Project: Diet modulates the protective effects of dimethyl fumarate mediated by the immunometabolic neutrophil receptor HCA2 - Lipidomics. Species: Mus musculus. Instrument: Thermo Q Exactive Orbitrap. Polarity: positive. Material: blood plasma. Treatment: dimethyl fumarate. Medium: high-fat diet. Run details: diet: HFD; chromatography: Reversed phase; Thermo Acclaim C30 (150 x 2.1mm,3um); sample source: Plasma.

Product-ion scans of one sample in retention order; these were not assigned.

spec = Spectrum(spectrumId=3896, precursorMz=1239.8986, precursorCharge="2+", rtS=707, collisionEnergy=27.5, mz_array=[184.073, 625.518, 626.525, 651.534, 652.540, 675.537, 676.538, 775.528, 776.537, 799.527, 800.535, 808.587, 834.598, 858.604], intensity_array=[28, 37, 30, 100, 31, 61, 49, 45, 26, 40, 42, 33, 57, 26])

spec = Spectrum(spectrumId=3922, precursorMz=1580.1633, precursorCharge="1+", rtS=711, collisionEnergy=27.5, mz_array=[184.074, 185.077, 836.615], intensity_array=[100, 6, 3])

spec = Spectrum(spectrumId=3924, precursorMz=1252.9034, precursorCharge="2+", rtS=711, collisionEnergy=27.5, mz_array=[625.523, 629.550, 651.534, 652.538, 675.534, 676.540, 775.526, 776.531, 799.527, 800.532, 834.601, 835.604, 858.600, 859.600], intensity_array=[10, 17, 100, 30, 92, 38, 62, 12, 42, 23, 65, 23, 32, 20])

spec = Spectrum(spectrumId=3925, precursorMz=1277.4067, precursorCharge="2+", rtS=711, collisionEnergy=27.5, mz_array=[652.541, 653.548, 654.555, 675.534, 676.537, 677.543, 799.526, 800.530, 801.537, 858.599, 859.602, 860.613, 1490.676, 1717.861], intensity_array=[3, 12, 7, 100, 58, 9, 46, 23, 9, 30, 22, 6, 4, 4])

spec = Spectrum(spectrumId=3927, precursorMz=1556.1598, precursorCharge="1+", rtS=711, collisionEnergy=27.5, mz_array=[184.074, 185.077, 1208.745], intensity_array=[100, 4, 3])

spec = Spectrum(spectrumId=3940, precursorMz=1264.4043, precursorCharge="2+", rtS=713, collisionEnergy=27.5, mz_array=[198.089, 629.549, 651.533, 652.541, 653.554, 675.534, 676.538, 775.531, 799.530, 800.531, 834.604, 835.603, 858.602, 859.600], intensity_array=[5, 8, 34, 12, 11, 100, 32, 23, 38, 17, 25, 8, 38, 20])

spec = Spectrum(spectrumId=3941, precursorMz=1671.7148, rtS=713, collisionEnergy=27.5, mz_array=[146.982, 184.074, 651.535, 652.538, 675.534, 676.537, 775.527, 776.531, 799.529, 800.530, 834.598, 835.609, 858.602, 859.608], intensity_array=[61, 68, 67, 50, 100, 72, 26, 22, 39, 37, 20, 19, 17, 18])

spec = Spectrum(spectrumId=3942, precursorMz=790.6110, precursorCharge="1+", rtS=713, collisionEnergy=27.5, mz_array=[86.097, 184.074], intensity_array=[4, 100])

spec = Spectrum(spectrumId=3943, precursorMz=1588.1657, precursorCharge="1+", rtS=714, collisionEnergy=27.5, mz_array=[125.000, 184.074, 185.077], intensity_array=[3, 100, 5])

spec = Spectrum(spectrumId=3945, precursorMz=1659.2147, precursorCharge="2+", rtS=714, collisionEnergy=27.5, mz_array=[629.554, 651.537, 652.538, 675.536, 676.546, 750.516, 775.523, 776.523, 799.525, 800.535, 834.604, 835.605, 858.603, 859.606], intensity_array=[20, 74, 49, 100, 53, 22, 59, 23, 56, 29, 66, 31, 61, 31])

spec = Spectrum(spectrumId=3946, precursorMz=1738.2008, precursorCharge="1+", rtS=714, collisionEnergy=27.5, mz_array=[146.982, 242.169, 255.422, 651.533, 675.534, 676.540, 730.121, 775.524, 799.529, 800.528, 834.597, 858.600, 1073.779, 1310.600], intensity_array=[49, 10, 11, 58, 100, 23, 13, 19, 52, 17, 36, 33, 14, 15])

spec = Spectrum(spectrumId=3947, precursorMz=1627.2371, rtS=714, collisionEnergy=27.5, mz_array=[146.981, 184.074, 185.077, 186.078, 310.497, 478.657, 625.530, 626.532, 651.531, 675.542, 676.547, 775.524, 799.526, 858.607], intensity_array=[11, 100, 14, 4, 4, 4, 5, 4, 6, 5, 5, 6, 5, 6])

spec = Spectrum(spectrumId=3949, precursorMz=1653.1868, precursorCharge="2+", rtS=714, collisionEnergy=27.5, mz_array=[651.537, 652.532, 675.534, 676.540, 758.524, 775.532, 799.523, 800.534, 816.592, 834.603, 835.603, 858.601, 859.601, 2453.056], intensity_array=[48, 20, 100, 54, 27, 35, 66, 46, 27, 40, 26, 55, 39, 20])

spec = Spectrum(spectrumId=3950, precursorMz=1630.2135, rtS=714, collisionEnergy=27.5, mz_array=[146.981, 184.074, 254.038, 285.950, 307.047, 309.490, 472.721, 608.627, 651.535, 652.543, 675.530, 709.084, 776.534, 851.138], intensity_array=[16, 100, 6, 4, 4, 5, 6, 6, 9, 6, 9, 6, 6, 6])

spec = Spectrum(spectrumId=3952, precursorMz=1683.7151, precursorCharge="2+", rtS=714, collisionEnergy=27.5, mz_array=[533.887, 651.539, 675.533, 676.542, 677.540, 775.527, 799.528, 800.528, 834.607, 835.609, 858.601, 859.605, 1894.084, 2971.226], intensity_array=[14, 29, 100, 57, 14, 19, 43, 40, 16, 18, 51, 34, 16, 16])

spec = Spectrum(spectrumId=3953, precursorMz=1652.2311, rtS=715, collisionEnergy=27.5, mz_array=[146.982, 184.074, 185.077, 186.078, 633.523, 651.537, 675.535, 676.541, 757.517, 775.531, 799.538, 1119.869, 1130.608, 1229.097], intensity_array=[25, 100, 17, 7, 6, 15, 36, 9, 10, 8, 17, 6, 6, 7])

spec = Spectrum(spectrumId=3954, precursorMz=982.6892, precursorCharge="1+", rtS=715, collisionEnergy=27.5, mz_array=[91.951, 131.087, 156.851, 219.176, 623.508, 641.430, 722.007, 962.285], intensity_array=[68, 14, 14, 23, 100, 18, 16, 15])

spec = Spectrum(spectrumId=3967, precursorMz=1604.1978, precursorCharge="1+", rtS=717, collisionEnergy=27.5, mz_array=[146.982, 184.074, 292.622, 308.580, 328.566, 408.474, 463.108, 563.543, 675.535, 676.537, 709.515, 768.588, 799.535, 858.589], intensity_array=[61, 76, 18, 18, 18, 17, 21, 28, 100, 22, 89, 42, 54, 34])

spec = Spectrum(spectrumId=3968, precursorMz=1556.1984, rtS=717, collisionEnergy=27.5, mz_array=[124.999, 146.982, 180.163, 184.074, 209.129, 538.533, 621.271, 652.545, 683.503, 722.214, 835.427, 835.599, 849.322], intensity_array=[4, 6, 4, 100, 4, 6, 6, 6, 7, 7, 6, 6, 6])

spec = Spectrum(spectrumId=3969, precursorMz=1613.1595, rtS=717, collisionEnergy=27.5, mz_array=[146.982, 184.074, 185.077, 675.536, 676.537, 1108.687, 1152.417, 1313.980], intensity_array=[6, 100, 6, 4, 5, 4, 5, 4])

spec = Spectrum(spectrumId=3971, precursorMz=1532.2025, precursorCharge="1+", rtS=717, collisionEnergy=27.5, mz_array=[120.321, 146.981, 184.074, 185.077, 187.671, 187.741, 274.524, 633.957, 704.707], intensity_array=[4, 4, 100, 8, 4, 4, 4, 4, 6])

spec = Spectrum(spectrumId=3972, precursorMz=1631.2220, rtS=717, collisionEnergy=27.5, mz_array=[138.230, 144.054, 146.982, 184.074, 257.220, 312.850, 441.530, 490.083, 652.539, 675.539, 709.527, 1162.746, 1238.848], intensity_array=[5, 4, 15, 100, 6, 6, 7, 7, 9, 12, 8, 13, 10])

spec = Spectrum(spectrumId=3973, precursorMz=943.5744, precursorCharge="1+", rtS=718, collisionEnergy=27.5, mz_array=[78.089, 81.877, 86.097, 91.951, 146.983, 423.249, 439.951, 457.412, 625.412, 675.533, 799.522], intensity_array=[11, 10, 22, 100, 35, 13, 12, 13, 14, 73, 31])

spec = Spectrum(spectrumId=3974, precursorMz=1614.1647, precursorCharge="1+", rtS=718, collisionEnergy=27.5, mz_array=[142.340, 146.981, 174.984, 184.074, 185.076, 256.382, 268.190, 297.483, 364.137, 533.358, 652.542, 940.137, 968.061, 1435.591], intensity_array=[3, 9, 4, 100, 7, 5, 4, 4, 5, 6, 8, 6, 6, 7])

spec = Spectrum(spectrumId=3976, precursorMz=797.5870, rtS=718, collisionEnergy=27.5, mz_array=[86.097, 184.074, 185.078], intensity_array=[5, 100, 7])

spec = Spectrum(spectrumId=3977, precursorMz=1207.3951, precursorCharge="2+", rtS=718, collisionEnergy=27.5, mz_array=[257.266, 310.429, 352.271, 392.965, 642.119, 651.537, 675.533, 684.521, 709.519, 742.575, 834.593, 1248.026, 1946.830, 2031.174], intensity_array=[40, 42, 52, 47, 64, 96, 100, 64, 88, 68, 79, 64, 58, 68])

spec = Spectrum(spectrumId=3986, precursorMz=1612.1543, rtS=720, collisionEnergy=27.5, mz_array=[125.000, 144.479, 146.982, 184.074, 185.078, 203.183, 232.607, 324.093, 663.348, 1110.544, 1137.721, 1509.879], intensity_array=[4, 3, 12, 100, 4, 4, 4, 4, 5, 6, 6, 7])

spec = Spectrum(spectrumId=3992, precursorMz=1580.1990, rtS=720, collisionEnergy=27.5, mz_array=[146.981, 184.074, 563.540, 578.214, 615.089, 651.533, 709.518, 768.595, 775.526, 834.606, 837.082, 864.125, 910.922, 1407.154], intensity_array=[68, 93, 40, 22, 22, 100, 79, 32, 53, 25, 25, 22, 23, 26])

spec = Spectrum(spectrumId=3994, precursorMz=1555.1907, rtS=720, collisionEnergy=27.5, mz_array=[146.982, 184.074, 187.762, 205.421, 322.897, 585.534, 651.537, 683.503, 684.509, 689.737, 709.519, 710.518, 979.625, 1424.007], intensity_array=[100, 49, 22, 24, 28, 31, 52, 34, 50, 34, 64, 51, 35, 41])

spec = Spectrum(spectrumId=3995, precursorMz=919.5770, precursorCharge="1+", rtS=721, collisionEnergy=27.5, mz_array=[77.893, 86.097, 91.949, 91.955, 117.073, 146.982, 232.061, 271.929, 486.225, 651.534, 652.951, 775.526, 834.589, 894.999], intensity_array=[16, 24, 100, 45, 19, 76, 19, 20, 20, 83, 21, 26, 28, 21])

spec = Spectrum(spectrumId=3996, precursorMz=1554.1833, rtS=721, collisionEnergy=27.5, mz_array=[146.982, 184.074, 214.871, 563.544, 651.537, 683.504, 709.030, 709.513, 1074.980], intensity_array=[93, 46, 26, 38, 100, 72, 38, 42, 38])

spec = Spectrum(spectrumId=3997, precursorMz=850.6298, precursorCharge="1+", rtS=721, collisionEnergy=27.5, mz_array=[86.097, 91.948, 91.954, 146.982, 162.956, 184.074, 185.077, 599.499], intensity_array=[14, 6, 8, 7, 13, 100, 7, 3])

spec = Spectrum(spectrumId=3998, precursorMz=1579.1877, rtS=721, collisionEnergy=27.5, mz_array=[125.826, 146.982, 184.074, 197.357, 200.213, 239.650, 373.063, 373.536, 451.690, 675.537, 676.539, 1143.629], intensity_array=[35, 92, 79, 45, 49, 44, 49, 50, 55, 76, 100, 64])

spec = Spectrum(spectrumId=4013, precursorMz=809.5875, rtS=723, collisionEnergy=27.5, mz_array=[86.097, 87.100, 91.951, 146.982, 147.986, 184.074, 185.078, 465.235, 604.541, 625.519, 626.522, 750.514, 809.586], intensity_array=[35, 3, 8, 100, 5, 67, 7, 3, 19, 7, 50, 10, 3])

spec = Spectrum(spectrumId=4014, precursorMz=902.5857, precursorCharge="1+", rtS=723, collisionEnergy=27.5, mz_array=[86.097, 91.952, 146.982, 491.250, 629.552, 651.534, 775.526, 834.600], intensity_array=[28, 8, 74, 4, 16, 100, 38, 19])

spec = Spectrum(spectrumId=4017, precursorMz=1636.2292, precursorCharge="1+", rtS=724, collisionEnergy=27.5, mz_array=[120.030, 120.038, 146.982, 154.730, 184.074, 185.077, 279.202, 404.110, 458.051, 750.915, 824.568, 941.274, 1017.075, 1426.874], intensity_array=[3, 3, 6, 3, 100, 6, 4, 5, 5, 6, 6, 8, 6, 7])

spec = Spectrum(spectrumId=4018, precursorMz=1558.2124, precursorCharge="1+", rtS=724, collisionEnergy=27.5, mz_array=[146.983, 184.074, 290.941, 300.920, 553.288, 616.549, 929.292, 1344.647], intensity_array=[3, 100, 4, 4, 4, 5, 5, 5])

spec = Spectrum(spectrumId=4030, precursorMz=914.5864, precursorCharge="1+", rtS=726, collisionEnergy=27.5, mz_array=[86.097, 91.952, 146.982, 184.074, 355.321, 489.239, 641.553, 663.534, 787.527, 846.603], intensity_array=[24, 8, 49, 10, 6, 3, 9, 100, 32, 17])

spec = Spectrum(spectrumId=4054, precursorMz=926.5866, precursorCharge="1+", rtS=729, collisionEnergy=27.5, mz_array=[75.059, 86.097, 91.951, 146.982, 228.005, 237.728, 653.553, 665.816, 675.427, 675.535, 799.526, 819.027, 858.592], intensity_array=[5, 24, 16, 33, 4, 4, 7, 4, 7, 100, 31, 4, 13])

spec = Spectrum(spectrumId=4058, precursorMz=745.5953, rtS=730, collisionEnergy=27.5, mz_array=[86.097, 91.953, 184.074, 185.077, 604.536], intensity_array=[4, 7, 100, 10, 3])

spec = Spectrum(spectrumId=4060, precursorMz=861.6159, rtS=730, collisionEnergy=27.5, mz_array=[86.097, 91.948, 91.953, 111.092, 146.982, 184.074, 259.830, 656.557, 678.546, 734.543, 802.540], intensity_array=[11, 3, 10, 3, 17, 100, 3, 4, 9, 4, 5])

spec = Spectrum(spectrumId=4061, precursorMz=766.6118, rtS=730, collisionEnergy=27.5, mz_array=[86.097, 91.953, 146.982, 184.074], intensity_array=[4, 14, 6, 100])

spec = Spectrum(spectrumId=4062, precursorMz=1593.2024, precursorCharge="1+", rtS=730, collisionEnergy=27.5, mz_array=[142.933, 146.982, 150.757, 170.567, 184.074, 235.492, 460.777, 473.469, 663.535, 709.518, 768.593], intensity_array=[45, 76, 36, 41, 58, 52, 58, 72, 100, 92, 96])

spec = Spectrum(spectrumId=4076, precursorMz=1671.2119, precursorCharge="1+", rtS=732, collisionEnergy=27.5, mz_array=[144.431, 146.982, 147.448, 229.715, 235.996, 278.046, 314.200, 391.874, 663.538, 664.530, 947.729, 988.830, 1455.179], intensity_array=[39, 100, 46, 50, 48, 58, 62, 65, 99, 77, 66, 71, 84])

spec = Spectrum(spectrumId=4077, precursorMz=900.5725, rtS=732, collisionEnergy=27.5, mz_array=[86.097, 91.952, 146.982, 150.956, 205.986, 223.176, 255.762, 341.303, 406.058, 649.524, 773.501, 832.576], intensity_array=[38, 64, 53, 13, 14, 13, 13, 14, 15, 100, 29, 20])

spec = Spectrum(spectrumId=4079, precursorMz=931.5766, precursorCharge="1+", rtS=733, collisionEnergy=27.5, mz_array=[86.097, 91.949, 91.955, 146.982, 335.085, 653.113, 663.531], intensity_array=[36, 79, 58, 54, 25, 29, 100])

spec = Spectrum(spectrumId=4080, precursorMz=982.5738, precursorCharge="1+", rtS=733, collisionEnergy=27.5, mz_array=[86.097, 91.949, 126.010, 129.865, 146.983, 173.142, 179.784, 208.260, 244.153, 263.297, 663.534, 787.527, 846.601], intensity_array=[31, 50, 14, 13, 41, 14, 15, 16, 15, 15, 100, 38, 34])

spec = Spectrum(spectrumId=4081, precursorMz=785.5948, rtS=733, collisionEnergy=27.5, mz_array=[86.097, 91.951, 162.956, 184.074, 185.078], intensity_array=[6, 10, 4, 100, 12])

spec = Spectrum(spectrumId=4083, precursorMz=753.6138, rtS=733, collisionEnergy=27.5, mz_array=[74.912, 81.904, 91.947, 91.953, 126.983, 161.160, 184.074], intensity_array=[3, 4, 7, 14, 4, 4, 100])

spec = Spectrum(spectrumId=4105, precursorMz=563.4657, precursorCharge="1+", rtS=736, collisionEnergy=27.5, mz_array=[91.952, 103.995, 335.995, 399.397, 405.281, 529.670, 563.466], intensity_array=[99, 27, 31, 24, 28, 29, 100])

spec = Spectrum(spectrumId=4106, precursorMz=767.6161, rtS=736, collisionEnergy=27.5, mz_array=[86.097, 91.949, 91.955, 129.873, 146.982, 184.074, 185.078, 192.972, 260.176, 491.409, 493.070], intensity_array=[5, 11, 7, 4, 6, 100, 9, 4, 4, 5, 5])

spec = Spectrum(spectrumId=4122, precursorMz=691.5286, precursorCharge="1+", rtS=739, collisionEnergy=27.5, mz_array=[78.056, 91.952, 102.119, 184.074, 221.832, 359.259, 691.530], intensity_array=[3, 10, 3, 5, 3, 3, 100])

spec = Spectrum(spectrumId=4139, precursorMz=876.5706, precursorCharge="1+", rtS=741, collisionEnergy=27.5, mz_array=[64.084, 86.097, 91.949, 146.982, 153.968, 162.956, 184.074, 288.778, 311.678, 603.537, 625.520, 749.506, 808.586, 848.957], intensity_array=[9, 52, 25, 100, 10, 18, 33, 10, 11, 23, 75, 29, 20, 11])

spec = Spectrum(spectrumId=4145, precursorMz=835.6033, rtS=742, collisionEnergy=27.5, mz_array=[81.070, 86.097, 87.100, 91.951, 146.982, 162.956, 184.074, 185.078, 368.343, 630.553, 651.534, 652.537, 776.526, 835.595], intensity_array=[5, 37, 7, 15, 85, 5, 100, 11, 5, 15, 11, 65, 19, 8])

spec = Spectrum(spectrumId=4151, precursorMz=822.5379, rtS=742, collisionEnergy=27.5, mz_array=[86.097, 95.086, 146.982, 184.074, 617.553, 639.535, 763.528], intensity_array=[27, 3, 75, 100, 15, 37, 8])

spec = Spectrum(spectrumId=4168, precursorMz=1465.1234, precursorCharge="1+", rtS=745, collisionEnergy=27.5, mz_array=[146.982, 264.269, 617.550, 618.555, 639.535, 640.538, 724.475, 743.758, 763.527, 764.528, 779.334, 822.609, 823.597, 1201.556], intensity_array=[100, 20, 19, 16, 72, 68, 7, 7, 26, 32, 7, 26, 21, 7])

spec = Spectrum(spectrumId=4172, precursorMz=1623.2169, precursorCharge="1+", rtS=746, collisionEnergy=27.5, mz_array=[145.725, 146.982, 146.991, 170.618, 184.074, 184.131, 237.768, 311.183, 617.553, 639.525, 640.536, 763.531, 822.605, 823.612], intensity_array=[10, 100, 16, 12, 48, 14, 15, 17, 30, 81, 47, 46, 25, 28])

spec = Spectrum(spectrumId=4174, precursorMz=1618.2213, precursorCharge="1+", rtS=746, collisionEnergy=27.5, mz_array=[118.054, 146.982, 157.963, 184.074, 236.420, 319.814, 437.188, 639.534, 759.539, 760.542, 819.609, 915.275], intensity_array=[25, 95, 26, 64, 30, 31, 43, 94, 100, 71, 53, 51])

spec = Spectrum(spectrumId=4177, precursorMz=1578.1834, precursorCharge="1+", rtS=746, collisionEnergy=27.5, mz_array=[132.321, 158.642, 166.475, 179.743, 184.074, 307.686, 375.287, 379.340, 486.581, 865.446], intensity_array=[6, 9, 8, 10, 100, 9, 12, 12, 11, 13])

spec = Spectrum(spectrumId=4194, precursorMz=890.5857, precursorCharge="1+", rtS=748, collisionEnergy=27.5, mz_array=[71.059, 86.097, 91.951, 115.861, 146.982, 184.074, 255.180, 296.197, 465.239, 474.299, 617.549, 639.535, 763.531, 822.603], intensity_array=[4, 39, 13, 3, 100, 43, 4, 3, 6, 3, 21, 83, 33, 23])
